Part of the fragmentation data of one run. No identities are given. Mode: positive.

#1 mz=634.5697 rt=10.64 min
mz=551.303 int=32
mz=550.210 int=135
mz=549.235 int=619
mz=536.254 int=29
mz=535.231 int=120
mz=523.264 int=58
mz=522.210 int=186
mz=521.235 int=1000
mz=507.191 int=84
mz=450.203 int=35
mz=449.252 int=201
mz=435.197 int=45
mz=422.184 int=61
mz=421.200 int=398
mz=407.225 int=39
mz=354.169 int=63
mz=350.174 int=32
mz=338.170 int=33
mz=337.156 int=157
mz=336.157 int=749
mz=326.145 int=35
mz=322.146 int=51
mz=309.118 int=50
mz=308.148 int=301
mz=236.090 int=32
mz=219.140 int=21
mz=218.116 int=84

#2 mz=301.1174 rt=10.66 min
mz=299.072 int=83
mz=298.788 int=342
mz=285.147 int=112
mz=283.959 int=83
mz=283.166 int=1000
mz=282.219 int=722
mz=281.082 int=415
mz=280.835 int=82
mz=275.709 int=206
mz=273.834 int=105
mz=264.928 int=110
mz=255.143 int=112
mz=253.959 int=160
mz=252.991 int=102
mz=246.898 int=155
mz=245.241 int=94
mz=245.046 int=158
mz=238.178 int=82
mz=236.822 int=110
mz=221.084 int=119
mz=218.940 int=227
mz=213.104 int=83
mz=211.053 int=141
mz=170.957 int=203
mz=156.116 int=152
mz=127.960 int=142
mz=119.084 int=91
mz=106.897 int=110

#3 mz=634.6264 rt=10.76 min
mz=550.266 int=135
mz=549.233 int=470
mz=522.183 int=187
mz=521.228 int=1000
mz=507.227 int=27
mz=450.275 int=78
mz=449.198 int=163
mz=439.180 int=22
mz=422.195 int=40
mz=421.186 int=381
mz=354.163 int=26
mz=350.008 int=25
mz=337.178 int=139
mz=336.111 int=623
mz=326.302 int=37
mz=325.958 int=26
mz=309.012 int=42
mz=308.261 int=38
mz=308.075 int=226
mz=219.026 int=24
mz=218.108 int=157
mz=208.059 int=24
mz=190.051 int=27

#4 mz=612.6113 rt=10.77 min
mz=585.326 int=61
mz=584.275 int=178
mz=584.018 int=31
mz=553.938 int=24
mz=500.252 int=137
mz=499.208 int=270
mz=471.178 int=20
mz=445.154 int=57
mz=427.291 int=55
mz=427.076 int=21
mz=418.272 int=20
mz=417.205 int=25
mz=400.265 int=34
mz=399.180 int=288
mz=398.653 int=31
mz=372.204 int=32
mz=370.825 int=33
mz=314.213 int=22
mz=215.070 int=50
mz=214.034 int=334
mz=197.071 int=101
mz=196.085 int=1000
mz=186.051 int=135
mz=168.072 int=23

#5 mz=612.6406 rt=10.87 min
mz=594.271 int=35
mz=585.423 int=27
mz=585.204 int=96
mz=584.252 int=207
mz=529.094 int=31
mz=501.080 int=99
mz=500.174 int=159
mz=499.232 int=409
mz=471.282 int=54
mz=445.074 int=44
mz=427.181 int=125
mz=417.166 int=39
mz=413.114 int=37
mz=400.236 int=77
mz=399.205 int=235
mz=388.945 int=28
mz=370.875 int=148
mz=368.905 int=64
mz=367.994 int=27
mz=314.182 int=37
mz=215.073 int=49
mz=214.114 int=424
mz=212.178 int=34
mz=210.053 int=30
mz=197.089 int=86
mz=196.098 int=1000
mz=186.070 int=72
mz=182.061 int=68

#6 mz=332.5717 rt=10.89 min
mz=324.178 int=34
mz=319.741 int=32
mz=315.222 int=37
mz=314.193 int=62
mz=313.373 int=34
mz=313.160 int=213
mz=309.960 int=31
mz=304.274 int=23
mz=299.198 int=28
mz=296.232 int=22
mz=288.832 int=27
mz=241.237 int=131
mz=240.227 int=1000
mz=239.209 int=26
mz=225.109 int=21
mz=196.061 int=24
mz=188.837 int=33

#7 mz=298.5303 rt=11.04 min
mz=280.000 int=1000
mz=279.191 int=204
mz=278.871 int=27
mz=270.146 int=63
mz=235.241 int=184
mz=189.177 int=64
mz=186.239 int=97
mz=180.085 int=304
mz=175.049 int=41
mz=148.052 int=48

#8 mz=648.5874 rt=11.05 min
mz=563.218 int=21
mz=551.260 int=23
mz=550.250 int=136
mz=549.237 int=479
mz=537.155 int=23
mz=536.225 int=239
mz=535.216 int=1000
mz=521.253 int=23
mz=463.236 int=48
mz=450.266 int=61
mz=449.219 int=205
mz=436.222 int=71
mz=435.212 int=394
mz=354.170 int=92
mz=350.186 int=21
mz=340.133 int=62
mz=338.158 int=43
mz=337.140 int=176
mz=336.138 int=815
mz=323.179 int=85
mz=322.138 int=315
mz=236.113 int=27
mz=218.079 int=116
mz=204.048 int=33
mz=196.107 int=31

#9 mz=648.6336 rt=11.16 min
mz=620.321 int=53
mz=564.231 int=113
mz=563.207 int=234
mz=550.340 int=43
mz=549.328 int=201
mz=536.230 int=143
mz=535.258 int=1000
mz=522.205 int=88
mz=521.198 int=262
mz=479.217 int=76
mz=464.198 int=129
mz=463.221 int=652
mz=449.182 int=86
mz=436.185 int=137
mz=435.216 int=494
mz=421.227 int=57
mz=363.238 int=37
mz=354.150 int=85
mz=351.162 int=89
mz=350.123 int=216
mz=337.140 int=80
mz=336.137 int=517
mz=323.123 int=58
mz=322.118 int=152
mz=309.090 int=41
mz=308.105 int=220
mz=250.093 int=79
mz=218.090 int=75

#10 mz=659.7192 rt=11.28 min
mz=643.318 int=21
mz=642.302 int=273
mz=641.283 int=795
mz=640.310 int=641
mz=549.226 int=504
mz=449.215 int=202
mz=354.140 int=78
mz=350.171 int=26
mz=336.134 int=1000
mz=322.112 int=37
mz=303.256 int=23
mz=236.053 int=42
mz=218.074 int=157
mz=196.152 int=35

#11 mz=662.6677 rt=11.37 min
mz=551.175 int=26
mz=550.257 int=289
mz=549.213 int=1000
mz=467.318 int=23
mz=450.297 int=21
mz=450.084 int=39
mz=449.167 int=295
mz=354.143 int=109
mz=337.140 int=222
mz=336.112 int=810
mz=218.103 int=145

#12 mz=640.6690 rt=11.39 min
mz=613.240 int=51
mz=612.333 int=257
mz=529.249 int=24
mz=528.229 int=177
mz=527.243 int=464
mz=428.294 int=45
mz=427.215 int=250
mz=399.370 int=34
mz=315.072 int=22
mz=314.157 int=69
mz=268.151 int=43
mz=215.132 int=81
mz=214.062 int=424
mz=197.016 int=94
mz=196.086 int=1000
mz=186.074 int=52
mz=185.896 int=36

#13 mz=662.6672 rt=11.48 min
mz=551.244 int=30
mz=550.280 int=249
mz=549.260 int=1000
mz=535.281 int=27
mz=450.254 int=50
mz=449.240 int=308
mz=354.166 int=73
mz=337.175 int=175
mz=336.129 int=875
mz=236.068 int=24
mz=218.118 int=108

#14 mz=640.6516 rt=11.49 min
mz=613.330 int=66
mz=612.267 int=150
mz=528.240 int=80
mz=527.249 int=370
mz=526.877 int=39
mz=445.190 int=27
mz=428.194 int=67
mz=427.237 int=344
mz=314.097 int=70
mz=268.203 int=30
mz=215.025 int=31
mz=214.107 int=428
mz=210.147 int=26
mz=197.142 int=143
mz=196.123 int=1000
mz=186.094 int=42

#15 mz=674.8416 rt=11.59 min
mz=658.286 int=273
mz=657.417 int=337
mz=656.371 int=990
mz=640.404 int=199
mz=638.345 int=113
mz=628.256 int=109
mz=610.372 int=203
mz=571.343 int=132
mz=520.300 int=262
mz=515.235 int=192
mz=514.115 int=151
mz=513.271 int=745
mz=495.486 int=174
mz=495.237 int=272
mz=466.203 int=127
mz=428.325 int=630
mz=427.277 int=109
mz=410.232 int=149
mz=400.318 int=171
mz=383.346 int=102
mz=377.266 int=484
mz=359.202 int=220
mz=341.165 int=114
mz=304.340 int=191
mz=303.289 int=905
mz=285.190 int=202
mz=247.068 int=1000
mz=229.005 int=168

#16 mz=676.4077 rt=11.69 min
mz=565.268 int=48
mz=564.260 int=217
mz=563.261 int=1000
mz=551.270 int=24
mz=550.259 int=130
mz=549.250 int=500
mz=481.239 int=23
mz=467.207 int=23
mz=464.201 int=83
mz=463.247 int=299
mz=450.199 int=36
mz=449.230 int=126
mz=368.172 int=39
mz=354.172 int=100
mz=351.139 int=114
mz=350.176 int=598
mz=338.134 int=24
mz=337.146 int=166
mz=336.142 int=940
mz=250.096 int=30
mz=236.106 int=26
mz=232.119 int=37
mz=218.146 int=170

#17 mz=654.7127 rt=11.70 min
mz=627.321 int=86
mz=626.373 int=227
mz=625.377 int=21
mz=542.262 int=105
mz=541.280 int=390
mz=528.294 int=61
mz=527.259 int=136
mz=526.334 int=27
mz=459.191 int=37
mz=445.263 int=40
mz=444.951 int=39
mz=442.235 int=55
mz=441.227 int=259
mz=428.248 int=27
mz=427.239 int=122
mz=328.154 int=45
mz=314.155 int=49
mz=229.139 int=34
mz=228.112 int=312
mz=215.167 int=60
mz=214.112 int=540
mz=211.125 int=100
mz=210.122 int=690
mz=200.087 int=33
mz=197.126 int=90
mz=196.114 int=1000
mz=186.118 int=62

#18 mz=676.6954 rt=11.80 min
mz=565.139 int=26
mz=564.239 int=186
mz=563.256 int=956
mz=550.270 int=120
mz=549.254 int=478
mz=481.316 int=52
mz=467.196 int=36
mz=464.271 int=103
mz=463.223 int=310
mz=450.286 int=26
mz=449.227 int=117
mz=368.167 int=72
mz=355.098 int=26
mz=354.089 int=93
mz=351.095 int=123
mz=350.157 int=533
mz=338.170 int=21
mz=337.145 int=153
mz=336.136 int=1000
mz=250.123 int=25
mz=236.037 int=42
mz=232.147 int=87
mz=219.044 int=33
mz=218.071 int=80
mz=196.064 int=24

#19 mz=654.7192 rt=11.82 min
mz=627.275 int=39
mz=626.138 int=83
mz=543.240 int=32
mz=542.274 int=177
mz=541.246 int=453
mz=528.237 int=108
mz=527.202 int=425
mz=460.087 int=48
mz=458.717 int=30
mz=445.121 int=113
mz=442.242 int=87
mz=441.224 int=295
mz=428.148 int=37
mz=427.215 int=91
mz=414.191 int=37
mz=328.166 int=55
mz=314.105 int=130
mz=229.178 int=42
mz=228.054 int=234
mz=215.038 int=67
mz=214.097 int=675
mz=211.127 int=174
mz=210.110 int=832
mz=200.174 int=37
mz=197.153 int=93
mz=196.110 int=1000
mz=187.045 int=40
mz=186.080 int=50

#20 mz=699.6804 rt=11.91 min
mz=656.240 int=34
mz=655.307 int=358
mz=654.340 int=1000
mz=626.125 int=23
mz=527.190 int=30
mz=441.214 int=24
mz=427.260 int=20
mz=228.173 int=22
mz=214.076 int=34
mz=211.126 int=25
mz=210.138 int=123
mz=196.093 int=48

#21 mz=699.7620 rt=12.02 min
mz=656.305 int=44
mz=655.301 int=292
mz=654.333 int=1000
mz=653.872 int=43
mz=441.268 int=27
mz=228.100 int=31
mz=214.133 int=45
mz=211.106 int=23
mz=210.070 int=100
mz=196.103 int=40

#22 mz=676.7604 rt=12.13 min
mz=565.215 int=46
mz=564.289 int=282
mz=563.265 int=1000
mz=550.253 int=162
mz=549.250 int=576
mz=481.282 int=31
mz=464.229 int=68
mz=463.245 int=350
mz=450.176 int=38
mz=449.228 int=113
mz=368.156 int=46
mz=355.184 int=21
mz=354.058 int=128
mz=351.178 int=112
mz=350.191 int=493
mz=338.209 int=21
mz=337.125 int=211
mz=336.116 int=734
mz=322.138 int=54
mz=236.048 int=27
mz=233.166 int=24
mz=232.085 int=79
mz=218.063 int=119

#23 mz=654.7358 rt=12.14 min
mz=627.323 int=100
mz=626.321 int=186
mz=625.655 int=38
mz=625.071 int=29
mz=542.334 int=32
mz=542.217 int=97
mz=541.274 int=335
mz=528.274 int=138
mz=527.253 int=207
mz=514.366 int=29
mz=459.198 int=47
mz=446.059 int=28
mz=445.068 int=53
mz=442.163 int=115
mz=441.211 int=323
mz=427.231 int=162
mz=413.015 int=86
mz=314.167 int=52
mz=230.034 int=40
mz=228.117 int=288
mz=215.113 int=35
mz=214.075 int=425
mz=211.163 int=132
mz=210.158 int=1000
mz=200.176 int=50
mz=197.037 int=65
mz=196.106 int=802
mz=186.021 int=39

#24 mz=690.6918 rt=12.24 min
mz=579.279 int=38
mz=578.242 int=119
mz=577.254 int=541
mz=565.245 int=47
mz=564.272 int=211
mz=563.264 int=1000
mz=481.202 int=21
mz=478.263 int=47
mz=477.277 int=133
mz=464.243 int=64
mz=463.260 int=358
mz=368.186 int=93
mz=354.146 int=50
mz=352.119 int=20
mz=351.166 int=235
mz=350.193 int=914
mz=337.130 int=67
mz=336.163 int=450
mz=250.138 int=59
mz=232.114 int=124
mz=218.078 int=54
mz=210.132 int=21

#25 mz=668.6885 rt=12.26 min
mz=650.361 int=36
mz=641.327 int=34
mz=640.261 int=118
mz=556.316 int=43
mz=555.304 int=149
mz=542.314 int=52
mz=541.253 int=292
mz=459.231 int=37
mz=455.253 int=97
mz=442.235 int=27
mz=441.275 int=131
mz=428.250 int=23
mz=413.212 int=22
mz=328.166 int=42
mz=229.125 int=34
mz=228.106 int=369
mz=214.088 int=204
mz=211.166 int=108
mz=210.138 int=1000
mz=200.088 int=55
mz=196.115 int=220

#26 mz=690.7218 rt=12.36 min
mz=579.362 int=29
mz=578.265 int=150
mz=577.251 int=546
mz=564.220 int=277
mz=563.262 int=901
mz=478.322 int=52
mz=477.211 int=108
mz=464.171 int=67
mz=463.242 int=300
mz=368.222 int=112
mz=354.145 int=45
mz=352.178 int=34
mz=351.134 int=245
mz=350.143 int=1000
mz=337.121 int=40
mz=336.107 int=365
mz=322.062 int=26
mz=232.079 int=120
mz=218.080 int=54

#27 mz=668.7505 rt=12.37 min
mz=641.218 int=30
mz=640.341 int=115
mz=556.263 int=90
mz=555.327 int=108
mz=542.250 int=124
mz=541.294 int=336
mz=459.275 int=42
mz=456.407 int=27
mz=455.866 int=31
mz=455.191 int=118
mz=442.288 int=25
mz=441.223 int=188
mz=440.849 int=23
mz=328.191 int=33
mz=229.049 int=33
mz=228.091 int=437
mz=215.097 int=34
mz=214.092 int=157
mz=211.120 int=189
mz=210.099 int=1000
mz=200.105 int=58
mz=196.102 int=232

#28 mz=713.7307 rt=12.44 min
mz=670.351 int=65
mz=669.294 int=255
mz=668.348 int=1000
mz=667.800 int=31
mz=640.351 int=21
mz=542.340 int=22
mz=541.281 int=42
mz=459.276 int=26
mz=228.135 int=39
mz=210.117 int=133
mz=196.157 int=26

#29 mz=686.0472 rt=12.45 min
mz=670.282 int=52
mz=669.307 int=453
mz=668.359 int=1000
mz=210.188 int=22

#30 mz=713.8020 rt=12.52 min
mz=670.283 int=39
mz=669.339 int=267
mz=668.369 int=1000
mz=640.313 int=26
mz=541.229 int=40
mz=441.226 int=28
mz=228.125 int=40
mz=211.109 int=30
mz=210.137 int=190

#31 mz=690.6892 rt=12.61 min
mz=578.249 int=126
mz=577.263 int=565
mz=565.306 int=38
mz=564.261 int=168
mz=563.241 int=928
mz=525.800 int=140
mz=525.270 int=237
mz=524.765 int=199
mz=524.316 int=318
mz=524.091 int=154
mz=481.219 int=69
mz=477.266 int=106
mz=464.258 int=54
mz=463.233 int=279
mz=368.167 int=91
mz=360.202 int=35
mz=359.788 int=33
mz=359.190 int=50
mz=354.162 int=70
mz=351.159 int=152
mz=350.160 int=1000
mz=337.101 int=89
mz=336.140 int=461
mz=313.210 int=51
mz=250.065 int=43
mz=233.127 int=39
mz=232.064 int=168
mz=218.082 int=39

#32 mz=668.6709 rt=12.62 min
mz=641.402 int=27
mz=640.292 int=73
mz=556.358 int=31
mz=555.361 int=25
mz=555.216 int=91
mz=542.211 int=74
mz=541.248 int=254
mz=459.168 int=33
mz=456.219 int=24
mz=455.179 int=101
mz=442.235 int=34
mz=441.230 int=185
mz=377.249 int=36
mz=346.100 int=22
mz=339.056 int=25
mz=338.138 int=36
mz=337.105 int=163
mz=336.143 int=30
mz=328.169 int=47
mz=229.103 int=28
mz=228.107 int=404
mz=214.078 int=135
mz=211.129 int=118
mz=210.110 int=1000
mz=200.111 int=70
mz=196.158 int=158
mz=186.051 int=24

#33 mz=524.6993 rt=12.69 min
mz=513.585 int=66
mz=508.487 int=72
mz=506.403 int=58
mz=496.870 int=42
mz=489.680 int=48
mz=480.228 int=70
mz=479.188 int=161
mz=464.054 int=40
mz=463.157 int=45
mz=462.248 int=38
mz=405.110 int=57
mz=387.116 int=48
mz=384.300 int=45
mz=360.679 int=183
mz=360.189 int=364
mz=359.675 int=407
mz=359.189 int=962
mz=358.218 int=147
mz=356.348 int=57
mz=331.221 int=198
mz=327.103 int=138
mz=314.302 int=250
mz=313.254 int=1000
mz=285.189 int=53
mz=284.229 int=54
mz=241.064 int=41
mz=240.218 int=84
mz=239.070 int=52

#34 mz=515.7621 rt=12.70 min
mz=505.451 int=22
mz=498.219 int=21
mz=497.124 int=29
mz=479.450 int=27
mz=469.387 int=27
mz=457.365 int=63
mz=451.164 int=34
mz=440.266 int=21
mz=435.323 int=50
mz=415.243 int=110
mz=396.302 int=35
mz=395.245 int=104
mz=351.243 int=71
mz=350.724 int=351
mz=350.222 int=1000

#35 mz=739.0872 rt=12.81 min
mz=502.360 int=21
mz=501.374 int=25
mz=500.369 int=164
mz=484.400 int=21
mz=483.326 int=190
mz=482.371 int=498
mz=475.380 int=152
mz=474.363 int=513
mz=458.407 int=35
mz=457.335 int=249
mz=456.359 int=1000
mz=412.289 int=25
mz=236.110 int=165

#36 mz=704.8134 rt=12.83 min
mz=591.333 int=24
mz=579.233 int=29
mz=578.271 int=315
mz=577.266 int=1000
mz=495.324 int=25
mz=478.239 int=76
mz=477.229 int=250
mz=368.185 int=75
mz=364.163 int=20
mz=352.197 int=24
mz=351.141 int=191
mz=350.157 int=928
mz=250.120 int=41
mz=232.097 int=141

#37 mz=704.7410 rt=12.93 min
mz=591.305 int=40
mz=579.257 int=33
mz=578.247 int=273
mz=577.278 int=996
mz=495.261 int=29
mz=478.263 int=81
mz=477.254 int=262
mz=369.222 int=31
mz=368.156 int=123
mz=364.176 int=39
mz=352.162 int=29
mz=351.161 int=176
mz=350.154 int=1000
mz=268.066 int=25
mz=250.099 int=104
mz=232.132 int=178

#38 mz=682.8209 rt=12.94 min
mz=655.318 int=49
mz=654.375 int=104
mz=556.260 int=102
mz=555.303 int=353
mz=473.221 int=21
mz=456.248 int=37
mz=455.232 int=214
mz=328.115 int=49
mz=229.112 int=46
mz=228.131 int=473
mz=224.145 int=49
mz=211.121 int=136
mz=210.136 int=1000
mz=200.140 int=70

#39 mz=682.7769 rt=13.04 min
mz=654.355 int=60
mz=557.268 int=24
mz=556.298 int=84
mz=555.318 int=356
mz=456.268 int=45
mz=455.277 int=159
mz=428.184 int=28
mz=328.183 int=58
mz=229.087 int=48
mz=228.126 int=348
mz=211.111 int=119
mz=210.112 int=1000
mz=200.069 int=66

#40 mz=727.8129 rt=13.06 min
mz=684.362 int=89
mz=683.322 int=347
mz=682.389 int=1000
mz=555.260 int=47
mz=455.206 int=63
mz=228.128 int=93
mz=211.081 int=35
mz=210.115 int=228

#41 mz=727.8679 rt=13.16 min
mz=708.039 int=21
mz=707.585 int=28
mz=707.080 int=26
mz=684.334 int=39
mz=683.355 int=366
mz=682.359 int=1000
mz=654.307 int=26
mz=556.316 int=23
mz=555.328 int=65
mz=455.246 int=33
mz=454.218 int=28
mz=453.266 int=78
mz=436.334 int=41
mz=435.334 int=113
mz=228.114 int=57
mz=211.114 int=32
mz=210.101 int=253

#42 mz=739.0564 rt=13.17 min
mz=736.515 int=29
mz=501.372 int=51
mz=500.332 int=145
mz=484.457 int=22
mz=483.377 int=153
mz=482.412 int=525
mz=476.366 int=25
mz=475.391 int=145
mz=474.378 int=427
mz=458.307 int=28
mz=457.353 int=235
mz=456.370 int=1000
mz=237.114 int=25
mz=236.132 int=170

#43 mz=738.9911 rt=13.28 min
mz=501.410 int=51
mz=500.345 int=189
mz=484.361 int=27
mz=483.341 int=170
mz=482.351 int=489
mz=476.434 int=32
mz=475.371 int=124
mz=474.409 int=463
mz=458.371 int=48
mz=457.344 int=248
mz=456.383 int=1000
mz=237.140 int=36
mz=236.126 int=251

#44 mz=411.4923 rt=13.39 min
mz=394.316 int=278
mz=393.266 int=1000
mz=392.743 int=31
mz=377.237 int=23
mz=341.086 int=33
mz=323.170 int=63
mz=310.272 int=23
mz=283.105 int=22
mz=269.083 int=42
mz=268.091 int=20
mz=267.130 int=59
mz=231.090 int=56
mz=227.113 int=41
mz=215.086 int=107
mz=213.111 int=51
mz=201.010 int=24
mz=192.106 int=36
mz=191.060 int=208
mz=189.054 int=22
mz=175.075 int=37
mz=173.059 int=58
mz=145.169 int=26

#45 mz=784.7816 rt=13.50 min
mz=779.482 int=610
mz=774.741 int=515
mz=767.600 int=640
mz=765.547 int=431
mz=759.180 int=405
mz=748.675 int=375
mz=747.979 int=322
mz=740.409 int=312
mz=722.430 int=298
mz=719.312 int=364
mz=711.584 int=421
mz=695.352 int=526
mz=653.454 int=370
mz=615.417 int=463
mz=613.442 int=420
mz=611.537 int=615
mz=599.445 int=354
mz=598.425 int=299
mz=577.272 int=337
mz=531.179 int=327
mz=529.356 int=1000
mz=527.386 int=727
mz=522.224 int=381
mz=502.959 int=353
mz=501.458 int=343
mz=501.265 int=451
mz=482.982 int=421
mz=347.099 int=293

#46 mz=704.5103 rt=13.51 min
mz=702.374 int=39
mz=696.445 int=46
mz=685.341 int=29
mz=684.678 int=30
mz=670.502 int=52
mz=669.432 int=130
mz=667.267 int=31
mz=660.319 int=62
mz=659.182 int=36
mz=657.214 int=24
mz=591.369 int=25
mz=579.261 int=53
mz=578.303 int=175
mz=577.303 int=849
mz=564.473 int=36
mz=563.395 int=72
mz=532.240 int=25
mz=531.294 int=52
mz=478.234 int=60
mz=477.282 int=245
mz=448.272 int=24
mz=368.164 int=106
mz=352.153 int=33
mz=351.206 int=171
mz=350.144 int=1000
mz=250.052 int=32
mz=233.094 int=47
mz=232.072 int=230

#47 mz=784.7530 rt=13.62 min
mz=781.992 int=443
mz=778.621 int=519
mz=767.389 int=583
mz=765.580 int=449
mz=745.085 int=387
mz=738.028 int=559
mz=737.239 int=419
mz=724.242 int=522
mz=723.342 int=393
mz=717.731 int=373
mz=695.584 int=421
mz=636.866 int=396
mz=631.897 int=676
mz=616.272 int=381
mz=611.382 int=1000
mz=602.386 int=417
mz=601.662 int=362
mz=600.953 int=444
mz=599.394 int=538
mz=529.458 int=363
mz=527.326 int=392
mz=523.329 int=490
mz=522.357 int=820
mz=505.158 int=395
mz=504.432 int=380
mz=487.197 int=428
mz=317.229 int=388
mz=235.178 int=388

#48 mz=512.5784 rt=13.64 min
mz=497.490 int=21
mz=496.400 int=23
mz=496.195 int=21
mz=495.330 int=40
mz=490.366 int=24
mz=470.176 int=29
mz=451.296 int=24
mz=435.175 int=20
mz=418.053 int=21
mz=353.162 int=21
mz=327.203 int=54
mz=312.322 int=40
mz=311.281 int=256
mz=285.288 int=23
mz=284.252 int=318
mz=283.236 int=1000
mz=257.274 int=188
mz=256.214 int=874
mz=255.170 int=62
mz=228.193 int=134
mz=189.023 int=28

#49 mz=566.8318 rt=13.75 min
mz=509.237 int=58
mz=508.151 int=23
mz=507.253 int=98
mz=489.313 int=28
mz=417.171 int=28
mz=415.237 int=48
mz=389.252 int=85
mz=388.707 int=120
mz=388.204 int=466
mz=387.738 int=422
mz=387.246 int=1000
mz=386.244 int=36
mz=385.822 int=64
mz=359.283 int=40
mz=343.276 int=22
mz=342.315 int=146
mz=341.311 int=725

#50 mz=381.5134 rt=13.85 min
mz=379.716 int=523
mz=368.209 int=471
mz=363.799 int=396
mz=363.442 int=405
mz=363.240 int=820
mz=362.898 int=528
mz=357.956 int=624
mz=339.962 int=594
mz=339.193 int=1000
mz=337.001 int=450
mz=328.216 int=283
mz=324.147 int=292
mz=307.272 int=275
mz=286.210 int=313
mz=278.993 int=329
mz=261.241 int=383
mz=249.084 int=423
mz=247.149 int=414
mz=229.053 int=715
mz=228.223 int=566
mz=215.991 int=356
mz=213.991 int=358
mz=209.053 int=911
mz=195.022 int=349
mz=188.115 int=308
mz=161.121 int=355
mz=155.096 int=365
mz=113.991 int=301

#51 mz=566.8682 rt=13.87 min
mz=555.710 int=35
mz=551.356 int=1000
mz=550.929 int=209
mz=549.441 int=69
mz=548.519 int=40
mz=523.292 int=40
mz=511.114 int=41
mz=507.228 int=149
mz=480.177 int=54
mz=463.389 int=39
mz=436.255 int=48
mz=435.248 int=45
mz=389.307 int=63
mz=388.731 int=124
mz=388.229 int=308
mz=387.728 int=548
mz=387.234 int=928
mz=385.698 int=61
mz=359.707 int=80
mz=357.052 int=39
mz=342.250 int=162
mz=341.277 int=623
mz=340.334 int=39
mz=327.219 int=159
mz=313.226 int=49
mz=312.887 int=50
mz=286.966 int=43
mz=265.103 int=43

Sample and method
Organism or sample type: Fungi
Instrument: amaZon X
Preparation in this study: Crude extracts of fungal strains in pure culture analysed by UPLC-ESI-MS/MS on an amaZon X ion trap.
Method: UPLC-ESI-MS/MS, amaZon X
Setting: root endosphere isolate
Material: crude extract of pure fungal culture
Project: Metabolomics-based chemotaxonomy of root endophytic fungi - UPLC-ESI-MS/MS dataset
